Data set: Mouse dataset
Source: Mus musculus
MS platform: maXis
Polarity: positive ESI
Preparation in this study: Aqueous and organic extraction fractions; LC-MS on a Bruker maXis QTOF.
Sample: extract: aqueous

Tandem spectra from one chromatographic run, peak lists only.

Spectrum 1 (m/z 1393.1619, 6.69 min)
Peak m/z  Relative intensity
120.0806  100
129.1005  48
136.0731  35
183.1490  22
219.1047  26
229.1203  28
235.1062  22
338.1429  32
666.3365  25
694.3556  23

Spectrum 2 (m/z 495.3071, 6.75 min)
Peak m/z  Relative intensity
137.0620  11
168.1185  10
317.2135  13
355.2677  21
422.2081  11
438.3698  18
447.2650  13
476.2783  11
482.6937  11
495.3031  100

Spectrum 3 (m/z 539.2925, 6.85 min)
Peak m/z  Relative intensity
104.1064  15
184.0714  15
368.3973  11
447.7367  11
465.2556  15
495.2958  15
496.3192  16
521.2863  13
527.1807  14
539.2971  100

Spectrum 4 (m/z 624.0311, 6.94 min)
Peak m/z  Relative intensity
393.9713  3
477.9878  5
540.0045  11
558.0151  4
622.0278  100

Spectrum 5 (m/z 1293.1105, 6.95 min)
Peak m/z  Relative intensity
120.0794  52
129.1007  32
133.0595  30
229.0816  39
244.0919  100
246.1066  44
357.1394  57
358.1408  28
470.2229  45
571.2682  29

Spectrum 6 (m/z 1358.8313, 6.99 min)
Peak m/z  Relative intensity
120.0816  100
129.0999  40
138.0526  32
183.1479  34
186.0762  31
199.1846  31
213.0931  31
230.0989  33
556.0805  31
1324.7081  31

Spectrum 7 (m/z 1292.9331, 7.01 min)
Peak m/z  Relative intensity
120.0810  43
129.1012  35
229.0802  55
244.0912  100
246.1042  59
357.1381  82
357.1728  29
470.2252  78
571.2650  38
581.2720  27

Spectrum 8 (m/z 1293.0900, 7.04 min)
Peak m/z  Relative intensity
120.0798  34
129.1006  25
136.0744  32
218.1404  31
229.0798  27
244.0924  87
246.1092  31
343.1560  32
357.1407  100
470.2208  43

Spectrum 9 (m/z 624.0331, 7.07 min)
Peak m/z  Relative intensity
477.9895  5
540.0045  12
558.0143  4
622.0291  100

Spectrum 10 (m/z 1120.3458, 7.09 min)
Peak m/z  Relative intensity
120.0796  70
129.1017  40
136.0740  36
227.0987  42
244.0923  100
246.1068  31
357.1386  58
357.1696  29
374.1714  31
470.2192  33

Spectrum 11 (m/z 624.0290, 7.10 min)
Peak m/z  Relative intensity
393.9695  4
477.9868  6
540.0056  13
558.0159  5
622.0288  100

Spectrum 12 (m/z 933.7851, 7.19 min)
Peak m/z  Relative intensity
110.0699  49
120.0804  69
129.1006  100
136.0764  52
159.0928  66
171.1100  57
185.0930  52
185.1628  45
200.1412  48
244.0918  80

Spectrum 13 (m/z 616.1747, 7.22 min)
Peak m/z  Relative intensity
202.0821  3
313.1566  5
325.1460  4
498.1472  6
555.1699  4
557.1619  54
558.1651  15
559.1677  3
614.1810  7
616.1736  100

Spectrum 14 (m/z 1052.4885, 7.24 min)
Peak m/z  Relative intensity
120.0798  100
129.1024  97
159.0889  57
187.1441  40
229.0811  48
231.0985  39
244.0923  94
357.1382  56
357.1778  51
470.2195  42

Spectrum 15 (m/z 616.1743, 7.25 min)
Peak m/z  Relative intensity
313.1495  3
498.1442  4
499.1443  3
543.1510  2
555.1695  5
557.1601  39
558.1647  13
559.1644  6
614.1859  7
616.1740  100

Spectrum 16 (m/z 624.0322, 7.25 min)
Peak m/z  Relative intensity
477.9874  5
540.0057  11
558.0149  3
622.0284  100

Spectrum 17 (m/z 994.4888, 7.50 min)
Peak m/z  Relative intensity
120.0803  88
129.1010  65
136.0740  100
138.0519  59
183.1472  44
217.1311  46
244.0927  59
454.2268  62
737.3801  68
850.4625  64

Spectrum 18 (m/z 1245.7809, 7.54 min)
Peak m/z  Relative intensity
120.0802  77
136.0734  56
211.1440  55
315.1235  71
326.1714  67
327.1733  56
454.2255  71
574.3174  98
737.3791  100
1034.5865  57

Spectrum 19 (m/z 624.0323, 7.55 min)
Peak m/z  Relative intensity
477.9874  4
540.0049  13
558.0161  4
622.0281  100

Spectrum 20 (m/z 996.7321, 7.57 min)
Peak m/z  Relative intensity
120.0793  80
129.1019  41
136.0751  100
159.0887  38
171.1102  44
183.1472  45
185.1249  41
244.0931  39
326.1723  72
737.3760  52

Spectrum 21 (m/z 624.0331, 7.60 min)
Peak m/z  Relative intensity
393.9694  4
477.9881  5
540.0048  13
558.0151  4
622.0281  100

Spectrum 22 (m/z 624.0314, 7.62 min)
Peak m/z  Relative intensity
393.9692  4
455.9865  3
475.9926  3
477.9878  5
540.0051  14
558.0137  4
622.0284  100

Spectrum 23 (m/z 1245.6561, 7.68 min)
Peak m/z  Relative intensity
120.0795  72
183.1477  64
244.0906  61
326.1686  100
331.2274  52
454.2237  74
737.3745  70
741.3233  53
850.4554  69
963.5458  77

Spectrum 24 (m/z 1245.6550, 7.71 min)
Peak m/z  Relative intensity
120.0794  73
136.0744  53
183.1475  65
314.1174  92
326.1706  100
574.3207  47
737.3766  71
850.4517  49
963.5468  64
1034.5906  65

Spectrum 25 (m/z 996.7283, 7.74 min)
Peak m/z  Relative intensity
120.0794  100
129.1017  50
136.0735  79
171.1148  29
242.1416  45
316.1301  28
737.3782  60
738.3857  35
850.4610  49
963.5483  42

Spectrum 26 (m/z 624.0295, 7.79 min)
Peak m/z  Relative intensity
393.9675  4
477.9882  5
540.0054  13
558.0145  5
622.0281  100

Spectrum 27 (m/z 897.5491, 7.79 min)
Peak m/z  Relative intensity
110.0726  12
120.0793  15
129.1034  15
136.0749  16
159.0910  16
201.1241  6
231.0951  7
437.1902  100
438.1958  25
439.1953  9

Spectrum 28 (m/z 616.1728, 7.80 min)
Peak m/z  Relative intensity
161.1339  13
187.9695  11
331.3662  10
461.8532  10
496.0119  9
515.5887  11
557.1631  39
558.1626  10
614.1727  11
616.1754  100

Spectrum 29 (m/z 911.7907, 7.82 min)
Peak m/z  Relative intensity
110.0715  35
120.0804  46
129.1002  93
136.0744  83
159.0895  43
187.1460  33
201.1244  50
254.1040  40
315.1351  34
437.1935  100

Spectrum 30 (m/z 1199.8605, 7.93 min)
Peak m/z  Relative intensity
413.2644  5
415.2809  100
416.2838  25
417.2856  3
433.2903  9
807.5714  17
808.5747  9
809.5788  3

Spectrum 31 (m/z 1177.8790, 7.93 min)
Peak m/z  Relative intensity
339.2679  6
357.2782  100
358.2788  30
359.2849  5
375.2879  21
376.2895  5
785.5936  15
786.5938  11

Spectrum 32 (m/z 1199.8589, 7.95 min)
Peak m/z  Relative intensity
413.2647  7
415.2810  100
416.2822  30
417.2865  5
433.2899  11
807.5657  20
808.5745  8
809.5820  4

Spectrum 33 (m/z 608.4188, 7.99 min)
Peak m/z  Relative intensity
195.1419  15
340.2712  13
357.2768  100
358.2811  35
429.2303  16
431.2427  38
447.2404  14
449.2563  40
450.2651  25
467.2747  15

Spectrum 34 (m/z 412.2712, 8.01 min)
Peak m/z  Relative intensity
119.0815  61
175.1515  67
210.1551  41
215.1757  58
247.1248  40
310.9747  41
339.9494  42
348.3227  43
357.2740  100
395.2323  46

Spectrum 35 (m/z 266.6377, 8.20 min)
Peak m/z  Relative intensity
104.1049  28
112.9893  56
118.9178  44
136.9314  84
154.9369  20
162.9466  49
163.0156  48
166.0616  20
180.9545  43
184.0729  100

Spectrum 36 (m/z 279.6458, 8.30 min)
Peak m/z  Relative intensity
98.9851  22
104.1052  29
110.9713  24
112.9913  25
125.0000  63
136.9290  33
154.9391  29
162.9467  53
166.0636  23
184.0716  100

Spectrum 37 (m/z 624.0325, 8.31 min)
Peak m/z  Relative intensity
475.9938  3
477.9890  6
540.0042  14
558.0158  5
622.0291  100

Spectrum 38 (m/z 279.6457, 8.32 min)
Peak m/z  Relative intensity
104.1060  37
124.9991  65
136.9313  24
162.9456  53
166.0648  30
180.9564  22
184.0728  100
192.9559  21
198.9661  19
240.0983  33

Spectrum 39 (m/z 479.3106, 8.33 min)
Peak m/z  Relative intensity
104.1062  18
125.0020  13
149.0936  5
166.0611  7
184.0733  100
258.1035  6
299.2568  7
337.2721  20
338.2761  6
479.3134  60

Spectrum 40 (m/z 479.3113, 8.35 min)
Peak m/z  Relative intensity
104.1055  25
109.0980  11
124.9976  14
135.1152  8
166.0633  7
184.0724  100
337.2683  25
338.2706  8
464.3094  7
479.3131  85

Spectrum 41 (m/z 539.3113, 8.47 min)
Peak m/z  Relative intensity
104.1062  37
146.9804  21
184.0725  11
337.2031  4
337.2717  22
439.2172  3
455.1824  4
483.2458  100
484.2477  8
502.3228  6

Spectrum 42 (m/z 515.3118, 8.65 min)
Peak m/z  Relative intensity
104.1072  36
146.9814  16
162.9459  5
184.0725  6
313.2728  28
459.2468  100
460.2481  9
478.3267  12
479.3316  5
515.3135  5

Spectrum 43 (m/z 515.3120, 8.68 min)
Peak m/z  Relative intensity
104.1071  39
146.9811  20
162.9466  5
184.0717  7
313.2728  26
459.2466  100
460.2497  8
478.3269  13
485.7747  5
515.3095  5

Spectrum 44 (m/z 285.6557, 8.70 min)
Peak m/z  Relative intensity
104.1079  26
112.9909  26
118.9191  24
124.9990  23
136.9302  38
154.9395  27
162.9451  33
180.9583  30
184.0713  100
240.0318  16

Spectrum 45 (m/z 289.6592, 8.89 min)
Peak m/z  Relative intensity
104.1073  49
124.9977  26
136.9309  53
154.9413  32
162.9449  31
170.9130  25
181.0274  25
184.0732  100
259.0078  27
272.9987  25

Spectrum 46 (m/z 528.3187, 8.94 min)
Peak m/z  Relative intensity
104.1079  100
173.0224  31
184.0715  81
240.0934  35
313.2741  31
339.2244  25
340.2960  32
471.2478  26
498.7880  27
504.3372  34

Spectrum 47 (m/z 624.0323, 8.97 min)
Peak m/z  Relative intensity
393.9680  3
475.9940  3
477.9885  5
540.0043  12
558.0165  4
622.0281  100
624.0323  3

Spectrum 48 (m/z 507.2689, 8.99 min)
Peak m/z  Relative intensity
104.1058  18
125.0017  10
184.0730  100
194.9994  12
313.2701  10
327.2936  7
337.2694  10
365.3148  7
465.3443  5
507.2738  11

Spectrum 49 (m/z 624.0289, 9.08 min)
Peak m/z  Relative intensity
455.9863  3
475.9919  3
477.9885  4
540.0054  13
558.0161  3
622.0284  100

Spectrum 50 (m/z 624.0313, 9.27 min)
Peak m/z  Relative intensity
475.9919  3
477.9887  5
540.0059  14
558.0142  3
622.0283  100

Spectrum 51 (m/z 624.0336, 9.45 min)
Peak m/z  Relative intensity
475.9928  3
477.9893  5
540.0054  12
558.0141  4
622.0283  100

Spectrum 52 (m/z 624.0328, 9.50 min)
Peak m/z  Relative intensity
393.9716  3
477.9875  5
540.0051  13
558.0149  4
622.0289  100

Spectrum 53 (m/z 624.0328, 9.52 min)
Peak m/z  Relative intensity
393.9706  3
477.9890  6
540.0060  11
558.0146  5
622.0285  100

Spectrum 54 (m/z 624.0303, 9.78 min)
Peak m/z  Relative intensity
393.9695  3
477.9894  6
540.0052  14
558.0154  4
622.0282  100
624.0310  3

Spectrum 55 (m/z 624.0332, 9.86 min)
Peak m/z  Relative intensity
393.9703  3
455.9852  3
475.9948  3
477.9880  7
540.0048  14
558.0161  4
622.0287  100

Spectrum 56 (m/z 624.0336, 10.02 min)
Peak m/z  Relative intensity
393.9710  3
455.9843  4
475.9927  4
477.9884  6
540.0040  16
558.0148  6
622.0281  100

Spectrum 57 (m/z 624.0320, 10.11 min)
Peak m/z  Relative intensity
475.9908  3
477.9877  5
540.0052  12
558.0156  3
622.0288  100

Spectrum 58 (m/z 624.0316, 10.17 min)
Peak m/z  Relative intensity
477.9892  5
540.0049  11
558.0167  4
622.0283  100

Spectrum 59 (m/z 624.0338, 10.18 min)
Peak m/z  Relative intensity
393.9703  4
455.9875  4
475.9920  3
477.9871  6
540.0035  13
558.0148  4
622.0291  100

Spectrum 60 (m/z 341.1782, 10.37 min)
Peak m/z  Relative intensity
105.0698  14
146.1050  9
174.9872  10
184.0338  9
202.0567  10
251.0839  10
263.0898  10
301.2039  11
317.1772  17
341.1792  100
